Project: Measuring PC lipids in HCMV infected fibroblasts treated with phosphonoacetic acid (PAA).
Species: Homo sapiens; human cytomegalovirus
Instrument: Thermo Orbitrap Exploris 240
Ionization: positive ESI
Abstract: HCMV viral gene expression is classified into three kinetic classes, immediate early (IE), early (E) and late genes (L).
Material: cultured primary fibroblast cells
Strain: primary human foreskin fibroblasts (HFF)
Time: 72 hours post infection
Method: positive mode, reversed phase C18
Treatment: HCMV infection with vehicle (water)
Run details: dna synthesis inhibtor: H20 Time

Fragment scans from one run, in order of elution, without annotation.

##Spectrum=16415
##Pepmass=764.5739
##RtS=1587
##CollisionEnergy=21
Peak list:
102.1277|100,
173.8062|24,
584.0348|23,
416.3362|22,
693.1626|22,
133.0610|21,
475.9324|21,
85.0337|20

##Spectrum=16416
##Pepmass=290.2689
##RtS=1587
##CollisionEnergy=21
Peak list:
290.2692|100,
163.1599|7,
85.9215|7,
245.1365|7,
90.8735|7,
284.7677|7,
108.1153|6

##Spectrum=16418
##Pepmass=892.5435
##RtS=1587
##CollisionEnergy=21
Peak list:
892.5453|100,
850.6262|17,
177.2305|16,
486.7751|16,
212.0530|15,
237.1995|14,
491.0190|14

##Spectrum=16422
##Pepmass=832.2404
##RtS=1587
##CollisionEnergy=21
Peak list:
832.2394|100,
355.0698|53,
299.0626|19,
221.0843|9,
239.0950|8,
281.0517|8,
429.0902|7,
359.0286|7,
184.0729|7,
149.0456|6,
169.1253|6,
404.0688|6,
99.9194|6,
250.7670|6,
393.0586|5

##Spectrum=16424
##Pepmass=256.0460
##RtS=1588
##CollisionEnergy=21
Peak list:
256.0461|100,
194.0094|61

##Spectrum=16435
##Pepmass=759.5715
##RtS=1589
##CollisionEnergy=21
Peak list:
299.0619|100,
184.0731|97,
300.0621|68,
359.0294|60,
281.0515|52,
416.0368|46,
415.0370|43,
429.0899|40,
355.0698|40,
430.0893|39,
282.0517|37,
239.0949|36,
504.1082|32,
759.5718|32,
341.0171|30,
360.0291|26,
342.0187|26,
149.0451|26,
301.0594|24,
221.0842|24,
225.0432|19,
417.0364|19,
147.0650|16,
642.5885|16,
145.9355|16,
356.0706|15,
86.8744|14,
112.8941|14,
125.1677|13,
99.9278|13

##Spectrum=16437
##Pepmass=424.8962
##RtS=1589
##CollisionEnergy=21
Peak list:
158.9639|100,
424.8974|75,
365.1914|28,
288.9223|17,
222.7528|15,
302.0414|14,
129.0270|13,
89.0783|13,
199.9462|13,
219.1248|13,
87.9563|13

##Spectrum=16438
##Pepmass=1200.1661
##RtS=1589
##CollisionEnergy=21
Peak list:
264.7628|100,
753.8602|100,
407.4845|98,
960.8898|93,
128.0288|91,
245.9617|81

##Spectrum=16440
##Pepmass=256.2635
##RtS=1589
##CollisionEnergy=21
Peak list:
256.2633|100,
194.0092|6

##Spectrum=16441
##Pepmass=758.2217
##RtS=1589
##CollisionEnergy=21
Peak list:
758.2212|100,
299.0616|30,
281.0500|15,
359.0294|14,
415.0357|12,
355.0701|11,
429.0889|10,
149.0450|9,
503.1068|9,
221.0842|5,
341.0180|4,
184.0732|4,
239.0953|4,
167.0551|3,
225.0430|3,
446.8628|3,
114.0926|3,
152.1356|2,
310.1779|2

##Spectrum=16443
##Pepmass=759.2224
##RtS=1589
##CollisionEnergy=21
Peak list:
759.2217|100,
299.0612|18,
504.1094|12,
281.0515|11,
359.0282|9,
430.0881|9,
415.0368|9,
300.0619|8,
184.0731|8,
149.0452|8,
355.0707|8,
429.0883|8,
360.0290|7,
416.0376|7,
221.0839|7,
239.0953|6,
342.0197|5,
452.1843|4,
748.5644|4,
282.0508|4,
415.8921|4,
79.9334|4,
555.0804|4,
544.2567|3,
283.2499|3,
254.9115|3,
168.8393|3,
205.9880|3

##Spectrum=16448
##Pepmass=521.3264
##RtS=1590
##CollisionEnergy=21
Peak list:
105.0699|100,
521.3281|63,
467.5656|23,
119.0438|20,
147.8193|19,
182.8145|18

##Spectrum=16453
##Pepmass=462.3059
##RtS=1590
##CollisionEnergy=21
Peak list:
60.0809|100,
462.3089|60,
202.0898|40,
247.7538|30,
232.9581|29,
85.9735|25,
106.8515|24,
111.0208|24,
54.9675|23

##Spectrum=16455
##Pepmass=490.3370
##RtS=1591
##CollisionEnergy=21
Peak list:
88.1121|100,
100.1125|42,
98.0145|38,
249.2229|35,
65.9819|34,
257.0796|33,
217.8632|33

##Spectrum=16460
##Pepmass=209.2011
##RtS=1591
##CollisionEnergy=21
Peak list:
209.2011|100,
149.0231|2,
135.0801|1,
191.1062|1,
95.9289|1,
158.0589|1,
133.0131|1

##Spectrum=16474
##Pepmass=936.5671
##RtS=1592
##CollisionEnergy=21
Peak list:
936.5659|100,
105.0699|17,
133.0857|15,
373.2148|9,
225.1258|8,
332.0605|7,
384.1041|7,
214.2652|7,
409.4675|6,
246.7538|6,
366.1586|6,
182.1927|6,
226.9117|6

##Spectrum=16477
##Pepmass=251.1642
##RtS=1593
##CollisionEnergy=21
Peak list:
251.1641|100,
203.0853|22,
98.9843|9,
171.9741|5

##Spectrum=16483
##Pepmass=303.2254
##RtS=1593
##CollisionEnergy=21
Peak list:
102.1277|100,
237.1336|32,
244.8468|18,
256.8572|14,
87.0349|14

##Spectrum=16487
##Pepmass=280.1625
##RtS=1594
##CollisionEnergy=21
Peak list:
149.0234|100,
150.0267|73,
200.7931|43,
144.1189|35,
84.0792|34,
231.9304|30,
230.0824|30,
67.9586|29

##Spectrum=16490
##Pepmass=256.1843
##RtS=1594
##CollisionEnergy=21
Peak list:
256.1842|100,
194.0093|12

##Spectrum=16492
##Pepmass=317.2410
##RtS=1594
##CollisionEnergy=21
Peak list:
102.1276|100,
299.1615|42,
218.9304|17,
287.0159|16,
223.8965|16,
202.2006|15,
68.9504|15

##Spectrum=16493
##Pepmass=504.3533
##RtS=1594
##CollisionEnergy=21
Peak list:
102.1277|100,
504.3531|26,
140.1836|16,
76.9026|15,
115.8836|15,
184.0383|13,
197.9398|13,
162.0052|13,
364.9667|13,
247.1960|12

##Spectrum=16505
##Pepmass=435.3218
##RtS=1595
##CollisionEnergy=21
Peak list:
332.8583|100,
115.9475|85,
226.1725|85,
346.2083|83

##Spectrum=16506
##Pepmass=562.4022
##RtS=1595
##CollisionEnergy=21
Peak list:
88.1121|100,
562.4016|16,
462.4970|10,
451.7461|10,
460.9286|10,
465.6922|9,
193.2276|9,
218.1993|9,
68.0653|9,
85.1129|8

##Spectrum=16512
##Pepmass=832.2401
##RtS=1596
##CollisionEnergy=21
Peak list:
832.2395|100,
355.0694|59,
203.0851|26,
299.0608|16,
221.0843|12,
149.0452|12,
239.0945|11,
574.7913|9,
415.0359|9,
285.0097|8,
691.2385|7,
194.0342|7,
731.7673|6,
281.0507|6,
225.0431|6,
239.7997|6,
227.1047|6,
220.0296|5

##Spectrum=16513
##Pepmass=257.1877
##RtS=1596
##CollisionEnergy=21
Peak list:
257.1879|100,
203.0850|16,
195.0126|6,
88.0758|3,
154.1433|3,
164.9565|2

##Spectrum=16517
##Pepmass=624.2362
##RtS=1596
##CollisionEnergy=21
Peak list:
203.0860|100,
624.2355|42,
295.1038|28,
225.0434|19,
194.7870|17,
66.0574|15,
177.8131|15,
96.9416|15,
476.5506|14,
168.9131|14,
546.8099|14,
238.9035|14

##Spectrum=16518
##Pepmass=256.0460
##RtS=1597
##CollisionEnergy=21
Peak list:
256.0461|100,
194.0093|69

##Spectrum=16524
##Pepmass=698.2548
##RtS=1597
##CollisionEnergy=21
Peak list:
698.2554|100,
239.0949|59,
295.1029|38,
221.0837|30,
225.0431|30,
369.1211|29,
149.0445|27,
274.3249|22,
173.2175|21,
307.1133|21,
408.2117|21,
254.2591|20,
587.3645|20,
226.9052|19,
389.4075|19,
104.8633|18

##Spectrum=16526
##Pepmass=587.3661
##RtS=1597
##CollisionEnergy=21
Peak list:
587.3658|100,
578.8531|26,
511.8431|21,
488.9409|21,
253.1749|21
